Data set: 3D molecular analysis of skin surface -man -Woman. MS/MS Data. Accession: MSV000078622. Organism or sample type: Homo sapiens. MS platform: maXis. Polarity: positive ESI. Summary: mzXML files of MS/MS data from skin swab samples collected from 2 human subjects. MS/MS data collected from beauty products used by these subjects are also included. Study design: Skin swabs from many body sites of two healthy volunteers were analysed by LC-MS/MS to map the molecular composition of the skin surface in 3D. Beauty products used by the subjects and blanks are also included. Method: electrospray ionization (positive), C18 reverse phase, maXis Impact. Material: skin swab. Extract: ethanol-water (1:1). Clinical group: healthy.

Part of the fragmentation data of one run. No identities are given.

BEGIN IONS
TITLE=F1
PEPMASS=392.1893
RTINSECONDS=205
149.0274 13
161.0522 12
172.0600 13
189.0707 13
199.1414 12
200.0932 13
217.1093 12
221.1250 12
233.0797 16
239.1566 14
242.1479 13
260.1502 100
261.1493 32
294.1710 13
340.2160 13
349.1843 13
357.1363 13
392.1890 85
END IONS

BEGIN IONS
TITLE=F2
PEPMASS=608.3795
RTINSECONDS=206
121.0639 27
133.0880 37
142.9955 31
145.0210 33
155.0865 30
267.1564 100
269.1372 28
269.1996 31
323.1008 33
326.2137 27
338.1223 30
349.0126 31
349.1576 27
365.1476 33
365.1626 53
522.8354 31
591.3581 31
600.3235 34
END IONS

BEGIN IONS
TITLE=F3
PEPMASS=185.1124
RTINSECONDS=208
78.0890 21
79.0771 12
92.0263 12
97.9715 12
99.0442 13
101.0809 12
107.0888 14
114.0893 18
121.0616 4
139.0835 17
151.0724 15
159.0374 7
160.9633 12
164.1149 17
167.0628 6
183.0999 40
183.1403 6
185.1147 100
END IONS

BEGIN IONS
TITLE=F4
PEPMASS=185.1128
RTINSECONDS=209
97.9667 11
113.0881 15
126.0995 12
127.0894 13
129.1711 11
141.0907 15
141.9597 16
145.0952 11
148.1512 12
153.9854 15
157.1556 10
157.9225 11
163.1043 14
169.0756 10
182.0485 18
182.2338 10
183.1539 15
185.1139 100
END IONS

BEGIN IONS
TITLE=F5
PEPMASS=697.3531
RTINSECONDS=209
145.0425 12
147.1161 14
203.0671 12
207.0688 12
261.0428 13
325.2222 16
339.1148 15
353.1932 11
365.1959 15
367.1955 16
385.2775 12
411.2007 14
419.2372 13
602.6696 15
651.7491 16
694.4326 14
695.2143 13
697.3591 100
END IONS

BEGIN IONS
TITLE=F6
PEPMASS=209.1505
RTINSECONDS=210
99.0819 52
114.0936 54
121.0639 61
123.0429 68
123.0804 59
133.0981 48
135.1149 81
137.0536 59
145.0305 52
149.0562 100
150.0152 57
151.1142 52
165.1289 43
191.1423 52
194.0952 45
196.0606 74
200.1055 62
207.1020 64
END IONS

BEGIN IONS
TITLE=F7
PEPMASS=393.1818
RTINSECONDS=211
150.8820 13
165.0549 10
165.8460 13
165.9563 12
167.0712 12
175.0728 13
179.0880 10
188.1003 11
252.1198 11
301.0897 12
307.1255 10
323.0797 11
323.1728 10
373.2123 11
375.1643 12
375.2183 12
391.1819 12
393.1854 100
END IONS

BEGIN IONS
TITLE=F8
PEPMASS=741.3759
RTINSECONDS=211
181.0484 84
253.1004 77
265.1172 77
337.1024 81
393.1851 86
441.2376 68
475.0957 100
494.0220 69
522.1082 79
548.0873 68
565.6435 71
567.4011 84
629.3446 94
673.4055 73
678.0256 69
720.4252 81
725.0055 71
738.4458 90
END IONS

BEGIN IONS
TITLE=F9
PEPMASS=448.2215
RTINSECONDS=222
125.0737 21
163.1503 23
183.0221 27
193.0321 20
225.1205 22
225.1623 22
254.1432 26
265.1560 23
285.1569 21
318.1650 21
349.1914 23
408.2341 25
432.5000 22
437.7498 26
438.2408 21
444.9020 23
446.2128 21
448.2249 100
END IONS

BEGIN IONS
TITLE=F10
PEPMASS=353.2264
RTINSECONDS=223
121.0990 13
147.0728 15
157.1033 12
206.0905 17
217.1412 14
223.0675 13
233.1493 20
263.9484 15
291.1945 13
292.0375 13
317.1681 16
331.0886 14
334.1595 15
337.3032 17
344.9863 14
351.1740 46
351.2147 89
353.2289 100
END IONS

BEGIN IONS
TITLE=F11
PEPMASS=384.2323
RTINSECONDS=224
114.1022 10
142.0807 11
164.0897 11
205.1328 16
209.1592 13
258.0800 14
261.1105 12
273.0572 10
290.6853 12
309.1587 10
309.2147 14
325.6605 10
332.1904 10
340.1201 9
346.9892 11
369.1435 10
382.2180 17
384.2351 100
END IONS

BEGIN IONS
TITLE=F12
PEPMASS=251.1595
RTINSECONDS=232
129.1058 18
132.8459 17
145.0979 20
151.1071 18
162.0945 19
164.8582 23
170.1179 22
193.1235 15
193.1650 17
205.1290 16
209.1221 19
211.9841 15
213.1565 20
216.1806 24
223.1332 17
249.1351 20
249.1406 15
251.1609 100
END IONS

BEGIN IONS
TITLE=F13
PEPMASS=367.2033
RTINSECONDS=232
99.0405 12
104.0564 12
105.0699 14
123.0409 12
201.7988 14
232.1204 13
251.1188 20
291.1609 22
309.1692 21
309.6948 14
310.1819 14
310.9009 13
319.2526 12
324.1791 16
349.1907 14
365.1355 56
365.1996 25
367.2073 100
END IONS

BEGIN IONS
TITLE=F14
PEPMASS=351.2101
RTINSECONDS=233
93.9517 9
111.0803 11
117.0703 11
122.0781 10
128.0654 11
151.0289 9
226.9491 8
235.0911 10
273.1465 12
279.0099 9
291.1781 10
293.1350 8
299.1969 9
327.9891 13
345.1829 13
349.1237 10
349.2067 10
351.2140 100
END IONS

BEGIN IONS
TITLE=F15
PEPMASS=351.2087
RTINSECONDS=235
95.0485 6
105.9304 7
123.0164 7
135.0779 6
156.1641 7
169.0886 7
195.0948 8
198.1452 6
216.9857 6
235.0950 6
245.0745 6
251.1155 8
277.1027 12
291.0382 6
304.1536 7
349.1450 6
349.1988 13
351.2117 100
END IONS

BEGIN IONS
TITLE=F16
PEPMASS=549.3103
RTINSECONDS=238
232.1261 47
265.0813 34
277.1440 53
395.1262 39
412.2651 34
450.1479 42
460.1605 42
491.2516 34
492.6908 41
501.8604 36
503.5741 42
533.2220 41
540.3326 51
546.2755 41
547.0489 48
547.2433 36
547.3031 35
549.3184 100
END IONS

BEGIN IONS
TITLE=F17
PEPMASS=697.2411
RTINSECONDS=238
217.0854 26
238.1600 23
287.1768 28
322.1713 26
349.1688 24
355.1261 24
391.2165 24
463.2269 26
486.1345 26
513.0875 26
571.2994 27
626.3565 30
645.7571 23
650.0076 26
670.3710 30
682.2189 28
695.2270 35
697.2405 100
END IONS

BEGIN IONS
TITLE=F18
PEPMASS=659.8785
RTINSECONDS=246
144.0566 29
144.0757 30
181.0471 67
188.0972 35
254.1429 28
297.1548 33
335.1835 30
341.1815 31
343.1080 39
474.2668 30
515.4435 37
519.3007 29
635.6609 29
636.0172 35
656.9038 47
657.4083 45
657.9038 52
659.8809 100
END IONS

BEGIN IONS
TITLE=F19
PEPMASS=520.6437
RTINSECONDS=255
124.0814 32
133.0833 33
177.1116 32
199.1278 42
210.1272 30
221.1359 82
232.1267 29
235.8158 29
243.1522 53
265.1616 56
287.1797 40
309.1807 29
364.1999 39
419.2654 29
436.2576 32
441.2585 29
518.9668 49
520.6444 100
END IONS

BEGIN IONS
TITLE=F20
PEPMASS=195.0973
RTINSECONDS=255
119.0791 33
135.0547 23
147.1233 22
163.0305 29
174.9830 23
179.0664 40
193.0843 19
195.0980 100
END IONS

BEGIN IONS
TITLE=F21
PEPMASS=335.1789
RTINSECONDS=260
99.0404 54
109.0484 85
123.0386 75
143.9540 68
147.0173 58
207.1463 85
225.2220 80
226.0531 63
231.1387 71
236.2595 78
247.1197 62
249.1105 57
277.1441 62
302.1992 62
310.2131 100
311.2305 68
327.2968 57
333.1709 66
END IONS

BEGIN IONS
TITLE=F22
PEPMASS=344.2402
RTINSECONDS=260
105.0412 46
107.0849 34
125.9098 41
131.0898 37
163.0775 100
191.1479 39
193.1095 34
221.0389 37
223.1567 44
231.1539 42
251.2076 77
291.2160 51
306.1042 53
308.2306 43
310.2341 40
311.2168 45
328.2500 35
342.0868 38
END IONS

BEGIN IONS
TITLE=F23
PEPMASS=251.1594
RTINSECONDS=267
83.9629 8
95.0854 12
110.9710 16
133.1074 20
147.1597 17
165.0855 10
175.1306 8
179.1012 15
192.0929 13
193.0430 11
205.0860 15
205.1344 16
217.2204 10
232.0807 10
233.1553 18
240.1052 15
249.1464 15
251.1614 100
END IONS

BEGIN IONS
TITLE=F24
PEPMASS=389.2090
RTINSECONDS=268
87.9075 9
123.0387 7
149.0216 11
161.0623 7
162.1959 8
185.9608 6
232.1082 8
258.1410 6
293.3556 6
306.0801 6
307.6770 8
321.1686 7
329.8333 8
343.0596 7
351.2104 7
373.1316 6
387.1399 6
389.2129 100
END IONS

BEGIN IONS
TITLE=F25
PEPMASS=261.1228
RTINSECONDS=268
84.1034 57
106.0617 49
109.9921 62
138.9900 42
141.1217 93
152.0480 26
159.1081 54
194.8227 100
203.1270 64
208.0699 97
217.1238 42
226.0503 61
234.0987 57
243.1436 58
END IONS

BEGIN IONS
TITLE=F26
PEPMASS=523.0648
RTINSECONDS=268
140.0432 22
205.0737 23
205.1232 22
265.1529 27
276.2008 22
310.2028 23
321.1674 23
447.2310 24
463.2575 27
472.8080 27
478.1767 23
479.1216 26
480.9749 24
496.1700 27
520.2965 29
521.2144 42
521.2933 100
521.5399 32
END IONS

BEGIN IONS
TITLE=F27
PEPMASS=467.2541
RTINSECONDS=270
109.1005 33
135.0828 39
167.0582 37
229.1462 32
233.0766 31
250.7218 31
315.1265 36
357.2189 33
376.1984 33
377.2453 32
393.0959 37
431.1231 36
434.7551 46
442.2740 33
442.7932 44
447.1681 36
465.2532 100
467.2578 46
END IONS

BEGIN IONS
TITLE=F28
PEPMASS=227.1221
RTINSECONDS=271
74.9606 18
99.0781 17
116.9217 19
147.1140 11
160.9941 22
185.8225 8
196.7778 8
207.1064 18
207.1665 13
208.1688 14
209.1508 14
210.1537 21
225.0997 13
227.1242 100
END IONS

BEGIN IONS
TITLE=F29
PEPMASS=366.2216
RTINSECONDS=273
132.0876 21
158.0103 22
167.0684 19
182.1106 23
207.0978 19
207.1350 22
213.9942 19
221.1130 25
277.2073 21
282.1268 17
285.2714 17
289.0793 30
289.1403 27
311.6874 18
314.2543 23
316.2227 17
356.4331 18
366.2221 100
END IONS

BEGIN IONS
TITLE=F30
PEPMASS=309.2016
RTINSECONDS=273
102.0259 54
122.0736 67
142.0429 61
147.1164 54
149.1342 60
175.0755 59
202.1524 62
212.1290 55
227.1349 70
227.1649 57
229.0919 63
257.1124 72
261.0947 55
279.0761 76
288.0853 62
291.1983 62
293.1779 100
293.2070 71
END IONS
